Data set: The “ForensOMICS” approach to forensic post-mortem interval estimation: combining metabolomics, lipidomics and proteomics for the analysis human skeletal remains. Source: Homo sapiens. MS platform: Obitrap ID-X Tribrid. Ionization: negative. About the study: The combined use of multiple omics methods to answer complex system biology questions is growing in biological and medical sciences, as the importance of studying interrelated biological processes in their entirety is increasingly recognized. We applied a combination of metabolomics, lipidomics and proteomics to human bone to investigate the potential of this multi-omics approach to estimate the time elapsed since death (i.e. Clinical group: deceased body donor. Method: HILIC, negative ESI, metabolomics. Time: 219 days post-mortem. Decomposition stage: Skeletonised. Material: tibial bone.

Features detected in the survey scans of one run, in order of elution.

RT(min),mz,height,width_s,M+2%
1.61,476.960,1.3e5,4,-
1.61,496.101,7.1e4,2,-
1.61,435.042,4.5e4,2,-
1.61,489.266,4.4e4,10,-
1.61,370.993,4.0e4,5,-
1.61,547.176,3.9e4,7,-
1.61,601.127,3.9e4,5,-
1.61,607.124,3.5e4,3,-
1.61,411.269,3.3e4,13,-
1.61,543.178,3.1e4,4,-
1.62,489.284,1.5e5,5,-
1.62,370.074,7.1e4,9,-
1.62,501.089,4.2e4,4,-
1.62,458.970,3.5e4,5,-
1.62,448.258,3.0e4,3,-
1.62,546.177,2.9e4,4,-
1.62,367.136,2.8e4,2,-
1.63,617.152,1.1e5,5,-
1.63,498.942,8.5e4,4,-
1.63,526.957,7.7e4,3,-
1.63,727.387,7.2e4,3,-
1.63,645.244,6.9e4,3,-
1.63,420.989,6.2e4,5,-
1.63,809.328,5.8e4,3,-
1.63,612.298,5.8e4,3,-
1.63,637.322,5.4e4,4,-
1.64,421.297,1.5e5,5,-
1.64,548.939,1.0e5,2,-
1.64,662.104,8.9e4,3,-
1.64,431.138,8.5e4,3,-
1.64,523.087,8.1e4,5,-
1.64,503.160,5.6e4,6,-
1.64,441.209,5.1e4,5,-
1.64,772.951,4.3e4,3,-
1.64,417.073,4.2e4,7,-
1.64,369.227,3.5e4,8,-
1.64,533.167,3.5e4,7,-
1.64,388.160,3.3e4,4,-
1.64,507.061,2.8e4,3,-
1.65,712.101,1.2e5,3,-
1.65,859.324,8.3e4,3,-
1.65,621.022,5.9e4,2,-
1.65,410.048,5.7e4,4,-
1.65,595.368,5.5e4,4,-
1.65,403.287,4.7e4,5,-
1.65,543.031,4.4e4,2,-
1.65,443.224,4.4e4,3,-
1.65,553.113,3.9e4,4,-
1.65,439.193,3.8e4,3,-
1.65,685.139,3.7e4,3,-
1.65,377.196,3.6e4,10,-
1.66,407.167,1.5e5,4,-
1.66,446.086,8.9e4,6,-
1.66,444.070,7.9e4,5,-
1.66,439.074,7.0e4,5,-
1.66,464.170,6.6e4,15,-
1.66,423.162,6.2e4,4,-
1.66,657.149,5.7e4,2,-
1.66,627.196,4.9e4,6,-
1.66,602.174,4.6e4,2,-
1.66,569.333,4.0e4,6,-
1.66,801.463,3.9e4,3,-
1.66,495.331,3.1e4,6,-
1.66,770.953,3.0e4,3,-
1.67,712.043,1.4e5,3,-
1.67,707.147,7.9e4,3,-
1.67,390.211,7.5e4,4,-
1.67,641.442,6.9e4,9,-
1.67,487.304,6.1e4,7,-
1.67,403.304,4.6e4,6,-
1.67,758.244,4.6e4,7,-
1.67,498.022,4.5e4,3,-
1.67,494.145,4.2e4,9,-
1.67,355.247,3.8e4,4,-
1.67,365.208,2.9e4,2,-
1.67,365.196,2.9e4,6,-
1.68,478.149,1.5e5,11,-
1.68,403.093,1.3e5,4,-
1.68,665.403,1.2e5,5,-
1.68,685.390,1.2e5,4,-
1.68,380.975,1.0e5,4,-
1.68,593.188,9.8e4,6,-
1.68,611.201,9.4e4,9,-
1.68,580.142,7.6e4,5,-
1.68,710.027,7.4e4,3,-
1.68,526.154,6.9e4,3,-
1.68,353.232,6.9e4,5,-
1.68,1189.210,6.3e4,9,-
1.68,609.384,6.2e4,6,-
1.68,778.505,6.1e4,5,-
1.68,628.180,6.1e4,10,-
1.68,812.490,6.0e4,4,-
1.68,1127.630,5.9e4,4,-
1.68,750.473,5.9e4,5,-
1.68,623.400,5.8e4,5,-
1.68,637.412,5.8e4,12,-
1.68,662.258,5.2e4,9,-
1.68,496.159,4.9e4,12,-
1.68,563.075,4.5e4,4,-
1.68,648.012,4.3e4,3,-
1.68,458.986,4.2e4,3,-
1.68,375.218,4.1e4,6,-
1.68,367.211,4.0e4,6,-
1.68,465.321,3.9e4,8,-
1.68,366.086,3.7e4,7,-
1.68,387.143,3.7e4,8,-
1.68,361.237,3.7e4,12,-
1.68,392.227,3.5e4,2,-
1.68,354.029,3.5e4,7,-
1.68,371.242,3.4e4,8,-
1.68,357.263,3.2e4,3,-
1.68,363.180,3.0e4,5,-
1.68,471.274,3.0e4,5,-
1.68,357.207,2.9e4,3,-
1.68,625.179,2.7e4,5,-
1.69,530.191,1.1e5,7,-
1.69,669.054,6.8e4,4,38
1.69,494.968,6.1e4,4,-
1.69,405.091,5.9e4,4,-
1.69,430.091,5.8e4,8,-
1.69,424.965,5.3e4,6,-
1.69,613.111,5.2e4,4,-
1.69,475.288,5.0e4,3,-
1.69,642.445,4.9e4,6,-
1.69,379.247,4.8e4,4,-
1.69,359.222,4.4e4,4,-
1.69,356.170,4.3e4,2,-
1.69,509.348,3.4e4,3,-
1.69,361.163,3.4e4,8,-
1.70,783.452,9.6e4,3,-
1.70,648.163,7.3e4,5,-
1.70,361.066,5.5e4,3,-
1.70,522.982,5.2e4,5,-
1.70,507.331,4.7e4,6,-
1.70,445.294,4.0e4,3,-
1.70,498.131,3.4e4,3,-
1.71,534.982,1.5e5,5,-
1.71,361.203,1.2e5,5,-
1.71,417.320,1.2e5,6,-
1.71,1196.716,8.2e4,3,-
1.71,359.050,7.1e4,5,-
1.71,1189.710,6.9e4,5,-
1.71,525.150,6.5e4,2,-
1.71,458.053,6.3e4,5,-
1.71,506.987,5.4e4,4,-
1.71,449.271,5.0e4,11,-
1.71,651.431,4.9e4,4,-
1.71,393.129,4.5e4,3,-
1.71,456.037,4.2e4,4,-
1.71,392.974,4.2e4,5,-
1.71,359.187,4.1e4,5,-
1.71,777.158,3.8e4,2,-
1.71,489.136,3.8e4,5,-
1.71,374.217,3.7e4,5,-
1.71,450.154,3.5e4,10,-
1.71,468.969,3.1e4,5,-
1.72,377.181,8.2e4,5,-
1.72,489.321,6.3e4,5,-
1.72,355.228,5.8e4,6,-
1.72,475.305,5.1e4,5,-
1.72,473.170,4.8e4,8,-
1.72,535.018,4.1e4,5,-
1.72,375.118,4.0e4,3,-
1.72,514.322,3.6e4,4,-
1.73,475.269,1.5e5,6,-
1.73,519.277,1.2e5,4,-
1.73,461.170,1.1e5,7,-
1.73,562.954,9.5e4,6,-
1.73,518.279,9.3e4,4,-
1.73,538.205,5.4e4,6,-
1.73,458.122,5.3e4,6,-
1.73,630.194,4.6e4,10,-
1.73,531.194,3.8e4,6,-
1.73,411.250,3.5e4,5,-
1.73,472.105,3.1e4,5,-
1.73,367.085,2.9e4,8,-
1.73,447.274,2.9e4,6,-
1.73,517.316,2.8e4,3,-
1.74,476.133,7.2e4,10,-
1.74,474.273,7.0e4,8,-
1.74,607.456,5.9e4,25,-
1.74,664.063,4.5e4,5,-
1.74,566.963,4.4e4,3,-
1.74,376.094,4.1e4,4,-
1.74,429.107,4.1e4,8,-
1.74,531.368,4.0e4,11,-
1.74,427.195,3.1e4,3,-
1.74,489.165,2.8e4,4,-
1.74,357.244,2.8e4,5,-
1.75,490.149,1.2e5,7,-
1.75,491.337,6.2e4,10,-
1.75,703.407,4.5e4,13,-
1.75,605.440,4.4e4,12,-
1.75,477.118,2.9e4,5,-
1.76,480.164,1.5e5,7,-
1.76,460.138,1.5e5,10,-
1.76,488.133,1.4e5,6,-
1.76,479.133,1.3e5,9,-
1.76,639.427,1.3e5,12,-
1.76,371.278,1.0e5,7,-
1.76,621.185,7.0e4,13,-
1.76,358.128,5.6e4,6,-
1.76,475.113,5.1e4,6,-
1.76,610.169,4.4e4,10,-
1.76,1181.211,4.2e4,6,-
1.76,508.159,3.2e4,4,-
1.77,420.281,1.1e5,14,-
1.77,490.115,5.9e4,6,-
1.77,672.241,5.6e4,9,-
1.77,637.180,5.1e4,6,-
1.77,464.328,4.0e4,13,-
1.77,465.173,3.2e4,5,-
1.77,665.445,3.0e4,5,-
1.78,523.214,1.2e5,10,-
1.78,639.195,9.5e4,7,-
1.78,520.195,6.3e4,8,-
1.78,485.058,5.7e4,5,-
1.78,494.216,5.3e4,9,-
1.78,379.209,4.7e4,6,-
1.78,443.159,4.6e4,5,-
1.78,561.153,4.2e4,2,-
1.78,542.885,4.1e4,5,-
1.78,653.214,3.9e4,2,-
1.79,724.870,8.6e4,9,-
1.79,411.123,6.2e4,8,-
1.79,487.204,5.7e4,5,-
1.79,428.131,5.2e4,8,-
1.79,736.135,5.0e4,7,-
1.79,503.216,4.8e4,9,-
1.79,595.205,4.2e4,11,-
1.79,442.127,4.0e4,12,-
1.79,461.122,3.7e4,8,-
1.80,580.122,1.3e5,8,-
1.80,973.071,1.1e5,9,-
1.80,654.231,1.0e5,9,-
1.80,621.416,8.8e4,24,-
1.80,356.112,6.6e4,12,-
1.80,510.879,4.6e4,11,-
1.80,540.888,4.4e4,6,-
1.80,650.865,4.1e4,12,-
1.80,737.136,3.9e4,5,-
1.80,616.216,3.6e4,7,-
1.80,394.890,3.2e4,7,-
1.80,481.149,2.8e4,9,-
1.81,402.109,1.5e5,6,-
1.81,408.104,1.4e5,8,-
1.81,873.320,1.0e5,5,-
1.81,578.200,9.2e4,8,-
1.81,740.844,8.4e4,9,-
1.81,638.277,8.4e4,6,-
1.81,502.185,7.6e4,9,-
1.81,472.138,7.5e4,9,-
1.81,433.126,7.0e4,6,-
1.81,653.248,6.9e4,8,-
1.81,559.022,6.8e4,6,-
1.81,473.289,6.6e4,12,-
1.81,670.227,6.5e4,5,-
1.81,712.269,6.5e4,6,-
1.81,540.222,5.9e4,10,-
1.81,785.267,5.7e4,3,-
1.81,644.247,5.4e4,10,-
1.81,741.220,4.9e4,6,-
1.81,731.397,4.6e4,8,-
1.81,562.073,4.6e4,6,-
1.81,611.362,4.5e4,6,-
1.81,651.232,4.3e4,8,-
1.81,620.404,4.0e4,3,-
1.81,526.865,4.0e4,16,-
1.81,476.207,3.9e4,7,-
1.81,363.252,3.4e4,14,-
1.81,375.180,3.3e4,9,-
1.81,558.999,2.9e4,5,-
1.82,454.110,1.5e5,9,-
1.82,365.138,1.3e5,8,-
1.82,463.325,1.2e5,12,-
1.82,515.129,1.1e5,6,-
1.82,419.169,9.5e4,7,-
1.82,353.198,8.1e4,7,-
1.82,354.169,7.0e4,7,-
1.82,376.138,6.7e4,9,-
1.82,625.379,6.6e4,8,-
1.82,414.169,6.5e4,10,-
1.82,803.278,6.4e4,10,-
1.82,618.308,5.4e4,3,-
1.82,638.236,5.2e4,9,-
1.82,843.241,5.1e4,6,-
1.82,626.237,4.9e4,10,-
1.82,1083.623,4.8e4,3,-
1.82,651.103,4.4e4,6,-
1.82,630.323,4.4e4,7,-
1.82,719.090,4.2e4,4,-
1.83,666.308,1.3e5,8,-
1.83,386.122,1.0e5,8,-
1.83,596.190,9.9e4,10,-
1.83,501.102,7.8e4,9,-
1.83,375.273,7.5e4,14,-
1.83,713.305,6.9e4,9,-
1.83,583.116,6.5e4,8,-
1.83,792.857,5.5e4,7,-
1.83,732.429,5.0e4,8,-
1.83,377.002,4.9e4,8,-
1.83,918.519,4.9e4,8,-
1.83,363.214,4.8e4,9,-
1.83,531.105,4.4e4,7,-
1.83,374.167,4.0e4,7,-
1.83,462.328,3.9e4,10,-
1.83,475.325,3.7e4,5,-
1.83,646.855,3.6e4,10,-
1.83,655.264,3.4e4,6,-
1.83,479.226,3.4e4,8,-
1.83,368.112,3.2e4,2,-
1.84,369.133,5.6e4,9,-
1.84,636.221,5.4e4,9,-
1.84,756.818,5.2e4,8,-
1.84,598.852,5.0e4,5,-
1.84,423.007,4.9e4,9,-
1.84,640.430,4.8e4,5,-
1.84,381.225,4.2e4,13,-
1.84,425.149,3.9e4,5,-
1.84,496.232,3.8e4,10,-
1.84,404.106,3.8e4,5,-
1.84,487.055,3.8e4,5,-
1.84,580.252,3.7e4,7,-
1.84,686.293,3.6e4,8,-
1.84,474.851,3.5e4,10,-
1.84,416.881,3.4e4,10,-
1.84,530.145,3.3e4,6,-
1.84,401.924,2.8e4,7,-
1.85,433.220,8.1e4,7,-
1.85,413.122,7.3e4,8,-
1.85,440.996,7.2e4,7,-
1.85,741.053,7.1e4,7,-
1.85,428.148,6.2e4,10,-
1.85,493.317,6.0e4,11,-
1.85,357.169,5.8e4,9,-
1.85,628.252,5.2e4,6,-
1.85,358.991,4.4e4,10,-
1.85,578.866,4.0e4,11,-
1.85,685.437,3.8e4,3,-
1.85,550.206,3.0e4,6,-
1.85,428.170,2.8e4,5,-
1.85,415.173,2.8e4,4,-
1.86,373.164,1.3e5,8,-
1.86,354.133,7.3e4,8,-
1.86,688.830,5.6e4,9,-
1.86,639.395,5.0e4,8,-
1.86,663.233,4.8e4,7,-
1.86,733.106,3.8e4,7,-
1.86,385.937,3.7e4,8,-
1.86,506.217,3.6e4,4,-
1.86,589.898,3.5e4,10,-
1.86,671.258,3.3e4,4,-
1.86,876.818,3.2e4,5,-
1.86,383.168,3.1e4,7,-
1.86,492.200,2.8e4,8,-
1.87,672.856,1.0e5,10,-
1.87,620.843,7.9e4,9,-
1.87,552.856,7.1e4,6,-
1.87,855.029,6.5e4,9,-
1.87,484.869,6.3e4,8,-
1.87,535.364,5.4e4,13,-
1.87,370.164,4.8e4,8,-
1.87,505.185,4.6e4,6,-
1.87,1082.620,4.3e4,7,-
1.87,462.878,3.8e4,6,-
1.87,666.839,3.6e4,11,-
1.87,445.128,3.4e4,10,-
1.87,463.139,3.4e4,10,-
1.87,542.839,3.1e4,3,-
1.87,376.211,3.1e4,7,-
1.87,632.323,2.9e4,5,-
1.87,505.048,2.7e4,6,-
1.88,368.149,6.4e4,7,-
1.88,397.224,6.2e4,9,-
1.88,487.001,6.1e4,7,-
1.88,530.865,4.1e4,10,-
1.88,577.194,3.1e4,3,-
1.88,696.277,3.1e4,7,-
1.90,662.835,4.3e4,3,-
1.90,532.162,3.4e4,6,-
1.90,514.087,3.2e4,5,-
1.90,653.411,5.4e4,8,-
1.90,441.250,4.1e4,9,-
1.90,980.975,3.8e4,3,-
1.90,547.243,3.7e4,3,-
1.90,889.492,3.4e4,4,-
1.90,451.020,3.1e4,8,-
1.91,461.157,1.4e5,9,-
1.91,395.242,1.3e5,6,-
1.91,529.144,1.0e5,9,-
1.91,597.131,8.5e4,9,-
1.91,560.076,7.4e4,17,38
1.91,657.456,7.4e4,6,-
1.91,665.118,6.7e4,7,-
1.91,1064.667,6.5e4,9,-
1.91,545.119,5.1e4,5,-
1.91,771.542,4.2e4,5,-
1.91,713.468,4.2e4,5,-
1.91,660.398,3.9e4,13,-
1.91,681.093,3.6e4,5,-
